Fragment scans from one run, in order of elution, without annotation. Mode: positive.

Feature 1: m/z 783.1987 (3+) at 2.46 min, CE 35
strong (>30%): 173.463
medium (5-30%): 177.112 173.454 221.138 1238.405 946.643 740.017 1959.920 180.141 1078.231 308.752 485.266 256.700 184.335 181.092

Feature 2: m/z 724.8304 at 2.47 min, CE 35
strong (>30%): 89.060 133.086 87.044
medium (5-30%): 177.113 221.139 274.281 87.041 192.929 151.836 104.869 458.558 489.027 282.734 255.219 105.885 470.340 330.827 475.908 372.013 158.897

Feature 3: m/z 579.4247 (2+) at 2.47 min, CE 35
strong (>30%): 173.465 173.455 177.111 133.085
medium (5-30%): 764.136 988.126 221.138 157.936 204.579 217.468 211.934 182.050 138.915 127.783 133.080 111.748 119.753 114.469

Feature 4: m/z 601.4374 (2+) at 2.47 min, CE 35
strong (>30%): 173.458 133.085
medium (5-30%): 177.111 221.138 1129.048 257.296 424.443 250.384 793.007 400.349 261.008 370.233 358.037 143.457 124.080 117.090 136.909 121.339 115.074 110.995 125.161 125.108

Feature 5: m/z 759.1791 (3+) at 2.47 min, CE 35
strong (>30%): 177.111 759.174 173.459 221.136 243.151 1525.008 402.025 216.543 470.833 229.408 515.272 261.034

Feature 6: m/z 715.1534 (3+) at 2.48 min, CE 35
strong (>30%): 173.457 173.466 177.111
medium (5-30%): 981.293 1861.889 672.693 1078.246 689.214 723.962 221.137 1082.897 430.321 1062.964 941.785 707.568 387.189 226.496 267.017 221.426 218.984 198.664 223.680 188.172 186.152 208.158 181.301 195.419 162.381

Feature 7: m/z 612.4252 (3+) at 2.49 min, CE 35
strong (>30%): 595.475 173.457 173.466 177.111
medium (5-30%): 595.346 283.173 267.533 1642.058 221.138 842.790 265.164 444.665 704.797 339.203 504.593 442.818 341.043 151.344

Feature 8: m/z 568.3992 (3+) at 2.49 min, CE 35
strong (>30%): 173.464 551.448 173.455
medium (5-30%): 1341.908 1299.800 785.745 237.684 309.190 255.389 167.743 144.032 195.245 165.871 148.358 144.039 148.596

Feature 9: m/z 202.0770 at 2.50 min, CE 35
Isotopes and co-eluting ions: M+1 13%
strong (>30%): 202.077 173.459
weak (<5%): 58.065 94.582 152.318 81.579 52.575 145.678 62.890 71.654 59.869

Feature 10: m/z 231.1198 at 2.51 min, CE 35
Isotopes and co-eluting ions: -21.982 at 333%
strong (>30%): 231.119
medium (5-30%): 98.060 55.018 70.065 83.987 58.952 105.884

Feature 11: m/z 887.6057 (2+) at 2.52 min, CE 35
strong (>30%): 173.459
medium (5-30%): 887.607 1669.470 628.792 577.450 241.875 172.414 173.976 161.184

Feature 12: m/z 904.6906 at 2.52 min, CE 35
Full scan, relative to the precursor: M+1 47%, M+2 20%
strong (>30%): 133.085 761.887 593.531 474.129 395.977 222.765 343.271 368.855 113.050 96.985

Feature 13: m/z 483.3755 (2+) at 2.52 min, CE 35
strong (>30%): 173.461 133.085 177.111
medium (5-30%): 283.174 768.472 340.207 686.057 310.299 221.138 587.060 261.250 790.698 323.499 128.184 118.041 143.855 141.977 114.838 144.802 135.787 127.135 156.453 100.313 108.217 102.047

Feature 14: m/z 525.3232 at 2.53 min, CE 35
strong (>30%): 89.059 73.028 133.085 469.193 185.116 221.138 281.147 270.917
medium (5-30%): 518.919 70.893 177.111 144.145 82.924 374.778 353.694 104.963 354.832

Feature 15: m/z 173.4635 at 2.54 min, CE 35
strong (>30%): 63.031 106.905 130.131 155.100 72.073 54.049

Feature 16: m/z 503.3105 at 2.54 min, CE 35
strong (>30%): 133.085 89.059 73.028 225.169 333.249 300.339 310.120 319.817 208.989

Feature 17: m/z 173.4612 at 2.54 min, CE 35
strong (>30%): 173.463 92.479 140.736 116.071 69.228 53.314 86.358 50.812 53.968 79.265 56.231 57.192 76.430 88.804 59.439 77.423

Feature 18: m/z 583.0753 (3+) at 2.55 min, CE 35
strong (>30%): 173.456 173.466
medium (5-30%): 221.137 522.109 310.926 177.111 325.713 199.822 538.535 597.402 1687.981 794.884 1572.413 522.158 555.369 1028.225 1563.150 155.097 419.195 373.593 182.096 172.472

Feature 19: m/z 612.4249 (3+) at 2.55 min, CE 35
strong (>30%): 595.476 173.459 177.111 147.357 147.348 147.340 147.375 147.367 1578.575 1761.315 1039.005
medium (5-30%): 742.445 430.040 333.099 493.192 811.485 667.068 233.967 192.818 154.734 205.855

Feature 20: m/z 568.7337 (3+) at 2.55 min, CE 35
strong (>30%): 173.460 551.448
medium (5-30%): 177.111 551.320 338.574 807.919 327.201 196.787 428.659 433.609 155.099 196.180 217.970 141.150

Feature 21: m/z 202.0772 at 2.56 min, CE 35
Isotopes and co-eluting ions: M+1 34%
strong (>30%): 202.077
weak (<5%): 58.065 107.966 111.989 156.081 198.765 170.837 78.954

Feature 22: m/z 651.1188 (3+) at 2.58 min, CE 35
strong (>30%): 423.260 352.221 229.154 211.143 239.138 173.459 1835.797 177.111 711.232 1939.112
medium (5-30%): 1256.897 780.674 259.752 525.990 842.923 897.156 284.789 166.402 281.126 209.915 177.878

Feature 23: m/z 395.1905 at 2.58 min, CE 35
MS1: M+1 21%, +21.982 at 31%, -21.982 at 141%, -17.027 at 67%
strong (>30%): 395.190
medium (5-30%): 195.112 116.070 70.065 377.352 166.159 184.205 309.861 151.001 223.109

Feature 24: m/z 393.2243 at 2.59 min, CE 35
strong (>30%): 230.078 120.080 89.059 162.033 208.838 100.999 72.066

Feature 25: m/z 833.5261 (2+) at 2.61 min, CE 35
strong (>30%): 835.524 326.206 411.259 722.441 651.405 467.285 736.457
medium (5-30%): 368.217 227.138 566.352 453.269 255.133 199.143 510.327 312.190 750.472 173.457 836.527 623.374 595.379 665.420 797.473 723.444 425.275 387.223 412.262 173.467 327.209

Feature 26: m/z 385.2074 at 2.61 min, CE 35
strong (>30%): 324.325
medium (5-30%): 70.065
weak (<5%): 201.122 183.076

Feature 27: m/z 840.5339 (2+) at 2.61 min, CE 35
strong (>30%): 326.206 849.540 467.285 411.259 665.421 722.442 750.474 227.138
medium (5-30%): 368.217 199.143 580.369 255.133 850.544 510.327 797.473 595.379 623.373 666.424 723.444 751.478 439.290 387.223 524.343 312.190 327.208 173.463 651.405 468.288

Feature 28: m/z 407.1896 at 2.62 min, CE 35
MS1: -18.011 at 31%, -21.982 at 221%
strong (>30%): 407.190
medium (5-30%): 91.054
weak (<5%): 120.080 235.277 97.057 181.947 315.811

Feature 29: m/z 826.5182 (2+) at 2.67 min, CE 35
strong (>30%): 326.206 411.259 821.508 467.285 722.441 651.404 227.138 736.457 822.511 368.217
medium (5-30%): 723.444 255.133 199.143 566.352 468.288 412.262 327.209 652.408 737.460 453.270 797.472 173.457 312.190 425.275 496.311 623.374 510.327 567.355

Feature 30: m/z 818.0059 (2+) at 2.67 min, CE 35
strong (>30%): 326.206 411.259 467.285 821.510 651.404 722.442 736.458 566.353
medium (5-30%): 227.138 255.133 368.217 199.143 312.191 496.312 173.457 425.275 147.361 453.269 623.372 147.351 581.361 147.343 595.374 397.242 737.459 800.614 147.370 173.465

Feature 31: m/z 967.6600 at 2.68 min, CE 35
strong (>30%): 620.135 221.209 668.456 782.902 540.917 253.007 935.934 492.033 262.115 206.218 640.749 194.010 112.023 112.127

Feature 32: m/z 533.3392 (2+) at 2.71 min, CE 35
strong (>30%): 133.085 177.111
medium (5-30%): 221.137 199.124 353.216 102.067 283.174 243.151 828.515 516.314 131.070 199.626 265.163 292.126 221.639 784.486 872.539
weak (<5%): 723.435 155.098 147.353 147.363 516.814 239.148 134.088 767.462 173.458 740.459 117.090

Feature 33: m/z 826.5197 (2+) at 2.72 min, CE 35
strong (>30%): 326.206 173.459 467.285 411.259 821.509 722.442 651.405 736.457 822.513 368.217
medium (5-30%): 227.138 723.447 255.133 566.351 412.263 737.460 327.209 468.290 652.406 199.143 623.372 496.311 425.276 798.476 510.327 453.270 387.222 270.180

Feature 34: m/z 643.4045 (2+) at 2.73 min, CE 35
strong (>30%): 133.085 177.111 221.137 173.460
medium (5-30%): 1004.617 199.124 221.639 117.090 131.069 265.163 243.150 864.491 753.835 551.409 353.216 239.148 612.398 459.281 124.080 214.317 288.568 866.434 411.050 221.512 517.193 159.079 237.052 872.531

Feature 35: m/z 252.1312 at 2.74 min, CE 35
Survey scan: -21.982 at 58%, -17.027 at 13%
strong (>30%): 252.131
medium (5-30%): 59.049 59.952 85.950 67.958 98.068 88.080

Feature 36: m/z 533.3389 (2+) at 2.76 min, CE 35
strong (>30%): 133.085 177.111
medium (5-30%): 221.137 872.538 173.461 147.351 147.360 199.125 102.067 516.313 723.434 155.099 520.878 591.359 767.470 175.095 811.481 774.966 147.369 567.426 740.462 178.115 283.175 147.323 307.491 117.091 333.614 382.841

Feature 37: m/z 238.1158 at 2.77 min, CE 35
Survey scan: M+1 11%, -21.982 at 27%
strong (>30%): 238.115
medium (5-30%): 71.095 81.937 120.953 151.038 163.109

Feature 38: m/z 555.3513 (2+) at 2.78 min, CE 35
strong (>30%): 133.085 173.459 177.111
medium (5-30%): 221.137 199.124 538.827 353.216 371.226 175.095 784.483 357.066 243.150 759.708 811.484 533.951 594.652 469.984 404.976 309.190 358.492 307.127 212.150 238.430 123.655 210.399
weak (<5%): 117.090 144.237 113.492

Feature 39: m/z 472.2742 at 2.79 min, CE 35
strong (>30%): 86.096 284.161 426.293 364.356 265.034 77.048

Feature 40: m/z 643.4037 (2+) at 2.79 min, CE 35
strong (>30%): 133.085 173.459 177.111 221.137
medium (5-30%): 243.150 199.124 828.515 229.651 1004.627 353.214 1032.632 827.693 265.164 746.620 340.013 205.746 223.195 121.277 141.923 148.902 162.538 144.898 118.104

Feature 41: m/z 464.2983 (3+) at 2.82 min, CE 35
strong (>30%): 133.085 177.111 221.137
medium (5-30%): 447.403 173.463 199.124 124.080 243.150 283.172 221.639 155.098 173.454 131.069 265.163 1048.614 608.384 146.093 680.988 178.114 157.222 203.879 405.958
weak (<5%): 214.607 570.816 238.925 228.457 170.251 151.439

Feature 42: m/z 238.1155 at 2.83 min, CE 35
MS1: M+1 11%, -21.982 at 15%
strong (>30%): 238.115
medium (5-30%): 220.132 75.069 54.982

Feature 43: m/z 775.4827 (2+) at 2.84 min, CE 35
strong (>30%): 133.085 177.111
medium (5-30%): 221.137 173.465 173.455 767.467 775.482 199.125 175.096 265.164 243.151 1092.669 1181.725 309.190 353.216 1004.617 283.174 1224.734 131.070 1137.688 1180.720 397.243 1048.641 134.089 1076.645 1356.828 1136.699 229.651

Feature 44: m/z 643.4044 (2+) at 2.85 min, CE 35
strong (>30%): 133.085 177.111
medium (5-30%): 221.138 173.456 353.216 173.465 229.650 943.570 117.090 916.559 175.096 1004.621 309.190 828.514 635.395 283.175 243.151 1031.362 1160.341 1048.636 900.551 124.080 643.396 207.638 134.089 560.943 961.580 265.165

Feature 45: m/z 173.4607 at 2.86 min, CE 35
strong (>30%): 173.459
medium (5-30%): 114.091 58.146 112.547 60.994 134.038 74.790 60.306 59.870 111.498 52.563 82.186 76.483 67.670 61.564 57.105 81.605

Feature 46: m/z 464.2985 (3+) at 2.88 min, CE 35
strong (>30%): 133.085 447.403 173.460 177.111
medium (5-30%): 199.124 976.277 221.137 526.815 694.371 124.080 767.276 195.774 764.420 328.239 240.233 152.212 184.689 146.101 136.789 129.446

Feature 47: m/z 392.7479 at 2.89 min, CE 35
strong (>30%): 89.059 133.085 70.065 257.193 89.891 304.909 106.078

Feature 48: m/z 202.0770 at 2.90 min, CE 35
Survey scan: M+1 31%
strong (>30%): 202.077
medium (5-30%): 103.086 184.107
weak (<5%): 165.123 149.953 139.078 74.065 92.886

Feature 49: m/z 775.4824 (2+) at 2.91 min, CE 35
strong (>30%): 133.085 177.111 221.137
medium (5-30%): 173.457 199.124 775.479 767.467 131.070 353.217 766.968 1093.671 1137.695 173.466 265.164 155.098 175.096 1005.609 1136.699 229.651 960.589 134.088
weak (<5%): 243.151 397.243 945.410 539.027 193.459 569.921 461.230

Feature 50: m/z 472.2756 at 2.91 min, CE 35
strong (>30%): 72.080 284.159
medium (5-30%): 356.200 350.227 216.121 419.121 93.945 215.140 119.840

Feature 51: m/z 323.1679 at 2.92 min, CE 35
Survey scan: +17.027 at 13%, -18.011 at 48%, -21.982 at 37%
strong (>30%): 323.168
medium (5-30%): 143.921 102.059 244.088

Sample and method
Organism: Homo sapiens
Mass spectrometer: Obitrap ID-X Tribrid
Method: HILIC, positive ESI, metabolomics
Time: 790 days post-mortem
Clinical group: deceased body donor
Material: tibial bone
Decomposition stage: Skeletonised
Dataset: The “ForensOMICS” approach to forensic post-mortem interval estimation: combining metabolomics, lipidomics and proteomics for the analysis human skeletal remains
